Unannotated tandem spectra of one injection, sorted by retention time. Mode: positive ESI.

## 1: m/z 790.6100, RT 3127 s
Peak m/z	RelativeIntensity
184.054	1.00
185.040	0.24
186.012	0.08
605.606	0.53
649.587	0.12
731.559	0.03
747.553	0.04

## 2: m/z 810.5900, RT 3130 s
Peak m/z	RelativeIntensity
183.999	1.00
184.995	0.03
625.540	0.14
626.516	0.02
627.541	0.15
655.554	0.09
669.597	0.12
750.562	0.11
751.534	0.85

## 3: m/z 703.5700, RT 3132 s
Peak m/z	RelativeIntensity
184.037	1.00
339.270	0.11
340.278	0.13
364.257	0.52
365.242	0.45
647.464	0.03
685.583	0.28

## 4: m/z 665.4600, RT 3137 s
Peak m/z	RelativeIntensity
184.072	0.06
439.202	0.04
440.203	0.16
441.206	0.12
495.261	0.13
496.265	0.71
497.268	1.00
551.320	0.03
552.327	0.29
553.331	0.70
608.388	0.05
609.391	0.22
665.451	0.05

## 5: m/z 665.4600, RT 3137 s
Peak m/z	RelativeIntensity
552.373	0.05
553.361	0.12
608.464	0.21
609.405	1.00
610.047	0.06

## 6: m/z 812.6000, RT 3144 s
Peak m/z	RelativeIntensity
184.046	0.53
185.029	0.03
605.674	0.02
627.601	1.00
628.581	0.03
725.576	0.03
752.580	0.14
753.562	0.11

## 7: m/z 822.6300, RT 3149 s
Peak m/z	RelativeIntensity
183.999	1.00
184.984	0.03
523.494	0.02
549.582	0.03
551.481	0.03
554.352	0.02
637.520	0.05
639.582	0.02
681.607	0.60
762.563	0.05
763.588	0.12

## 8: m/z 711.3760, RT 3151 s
Peak m/z	RelativeIntensity
319.317	0.20
337.308	1.00
339.973	0.21
655.583	0.14
694.259	0.77
694.962	0.03

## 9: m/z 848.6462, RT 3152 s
Peak m/z	RelativeIntensity
184.001	1.00
184.855	0.03
526.383	0.02
549.581	0.06
551.570	0.02
575.603	0.02
577.608	0.05
649.553	0.03
663.658	0.08
707.609	0.74
747.618	0.04
748.559	0.02
788.688	0.10
789.662	0.06
830.442	0.02

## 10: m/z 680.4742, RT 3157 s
Peak m/z	RelativeIntensity
184.196	0.06
500.600	0.04
567.403	0.04
568.434	0.07
623.349	0.24
624.440	1.00
645.742	0.04
662.563	0.29
663.517	0.12
671.612	0.02

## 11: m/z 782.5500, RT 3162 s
Peak m/z	RelativeIntensity
184.025	0.53
184.804	0.02
389.299	0.13
390.306	0.26
391.313	0.19
392.296	0.47
393.300	0.68
394.290	0.35
599.517	0.17
627.569	0.08
641.624	1.00
723.523	0.90
724.555	0.03
764.655	0.20

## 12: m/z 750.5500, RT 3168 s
Peak m/z	RelativeIntensity
184.005	0.07
185.001	0.03
266.238	0.03
359.245	0.09
361.259	0.15
364.241	1.00
365.242	0.05
366.258	0.02
386.305	0.02
387.279	0.49
390.253	0.61
392.282	0.32
609.505	0.14
707.532	0.04
732.535	0.30

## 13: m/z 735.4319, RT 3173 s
Peak m/z	RelativeIntensity
184.024	1.00
185.019	0.11
294.277	0.02
321.975	0.15
361.368	0.20
379.367	0.68
611.569	0.03
718.348	0.32

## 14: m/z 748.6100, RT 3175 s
Peak m/z	RelativeIntensity
184.007	1.00
184.970	0.16
185.995	0.06
364.227	0.34
385.247	0.13
390.266	0.03
605.578	0.02
606.569	0.03
607.549	0.25
730.528	0.07

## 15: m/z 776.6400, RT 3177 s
Peak m/z	RelativeIntensity
184.010	1.00
184.992	0.23
186.011	0.07
385.266	0.13
390.257	0.05
392.292	0.37
733.540	0.05
758.562	0.08

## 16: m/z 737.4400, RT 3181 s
Peak m/z	RelativeIntensity
184.013	0.42
185.054	0.13
185.991	0.08
263.263	0.07
294.213	0.10
295.316	0.04
322.002	0.17
322.952	0.11
323.962	0.24
361.340	0.34
362.422	0.10
363.338	0.22
379.335	0.94
380.353	0.45
381.358	0.69
591.577	0.63
612.605	0.06
613.538	0.61
663.469	0.06
718.681	0.04
719.740	0.20
720.403	1.00

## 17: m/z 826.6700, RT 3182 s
Peak m/z	RelativeIntensity
183.999	0.30
184.962	0.05
185.990	0.02
341.227	0.02
627.550	1.00
628.403	0.03
641.567	0.04
646.592	0.03
685.630	0.13
725.521	0.02
766.669	0.02
767.567	0.08
768.613	0.02
783.548	0.17
784.584	0.07
808.690	0.20

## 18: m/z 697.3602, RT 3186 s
Peak m/z	RelativeIntensity
305.282	0.16
323.294	1.00
340.007	0.24
573.621	0.02
585.514	0.03
623.529	0.02
641.518	0.40
678.944	0.03
680.259	0.96
680.964	0.02

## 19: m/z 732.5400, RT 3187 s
Peak m/z	RelativeIntensity
184.048	1.00
339.284	0.13
340.290	0.21
341.301	0.14
364.258	0.10
365.266	0.16
366.270	0.08
367.381	0.02
368.322	0.06
369.383	0.02
392.304	0.55
393.293	0.84
394.293	0.55
591.596	0.25
714.613	0.30

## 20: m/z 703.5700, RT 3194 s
Peak m/z	RelativeIntensity
183.984	1.00
339.251	0.09
340.246	0.09
364.233	0.37
365.240	0.34
685.597	0.24

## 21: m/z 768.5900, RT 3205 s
Peak m/z	RelativeIntensity
184.016	0.21
377.304	0.05
378.268	0.03
392.287	0.16
406.316	0.03
627.545	1.00
628.147	0.05
709.561	0.12
725.524	0.03
750.614	0.03

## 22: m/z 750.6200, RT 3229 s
Peak m/z	RelativeIntensity
184.013	1.00
184.990	0.32
185.996	0.12
266.259	0.02
359.249	0.04
361.245	0.09
364.250	0.61
365.260	0.03
387.275	0.28
390.268	0.39
392.256	0.17
609.571	0.08
707.568	0.02
732.554	0.18

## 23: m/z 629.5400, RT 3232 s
Peak m/z	RelativeIntensity
201.101	0.06
203.124	0.04
215.142	0.08
229.249	0.05
264.253	0.03
267.201	0.03
271.240	0.05
295.219	0.18
297.254	0.04
313.230	0.54
331.232	0.05
341.303	0.53
342.304	0.27
343.297	0.15
345.264	0.13
369.305	0.07
387.289	0.77
389.306	0.84
537.562	0.05
610.900	0.04
611.594	1.00
612.600	0.10

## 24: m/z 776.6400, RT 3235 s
Peak m/z	RelativeIntensity
184.017	1.00
185.004	0.26
186.009	0.09
385.263	0.07
390.258	0.03
392.252	0.21
652.634	0.14
733.571	0.02
758.568	0.05

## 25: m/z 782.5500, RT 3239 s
Peak m/z	RelativeIntensity
184.018	0.12
264.228	0.03
362.265	0.02
390.273	0.06
393.316	0.04
420.325	0.07
421.315	0.13
422.334	0.07
446.335	0.04
590.607	0.05
599.540	0.04
602.600	1.00
603.229	0.04
604.614	0.11
620.599	0.44
641.609	0.17
723.506	0.25
764.623	0.06

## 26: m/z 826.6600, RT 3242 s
Peak m/z	RelativeIntensity
184.001	1.00
184.974	0.10
627.547	0.60
641.576	0.03
685.645	0.03
767.625	0.04
808.670	0.03

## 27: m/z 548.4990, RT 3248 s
Peak m/z	RelativeIntensity
264.206	0.07
419.338	0.05
461.034	0.02
474.509	0.07
475.388	1.00
530.589	0.24
531.485	0.28
540.028	0.06

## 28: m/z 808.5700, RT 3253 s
Peak m/z	RelativeIntensity
184.008	0.24
262.242	0.03
387.300	0.03
388.291	0.04
389.298	0.02
390.281	0.03
420.338	0.09
421.329	0.11
422.348	0.07
616.661	0.06
625.553	0.03
628.630	1.00
629.254	0.05
630.655	0.11
646.650	0.42
667.645	0.36
749.566	0.18
790.643	0.06

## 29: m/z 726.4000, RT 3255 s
Peak m/z	RelativeIntensity
333.330	0.10
334.327	0.24
339.977	0.20
340.963	0.07
351.340	0.39
352.340	1.00
363.296	0.07
364.251	0.24
365.241	0.09
366.244	0.04
390.260	0.03
585.604	0.04
666.598	0.06
667.574	0.04
683.551	0.04
707.562	0.04
708.708	0.19
709.389	0.71

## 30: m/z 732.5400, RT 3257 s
Peak m/z	RelativeIntensity
184.057	0.95
339.272	0.03
340.278	0.05
341.271	0.03
392.294	0.11
393.299	0.18
394.286	0.11
591.584	1.00
592.224	0.04
714.608	0.06

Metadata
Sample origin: Homo sapiens
Instrument: LTQ Orbitrap Velos
Preparation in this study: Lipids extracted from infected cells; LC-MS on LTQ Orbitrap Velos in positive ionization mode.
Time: 0 h post-infection
Material: cells
Strain: 2B4
Method: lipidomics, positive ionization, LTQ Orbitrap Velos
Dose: MOI 5
Treatment: mock infection
Title: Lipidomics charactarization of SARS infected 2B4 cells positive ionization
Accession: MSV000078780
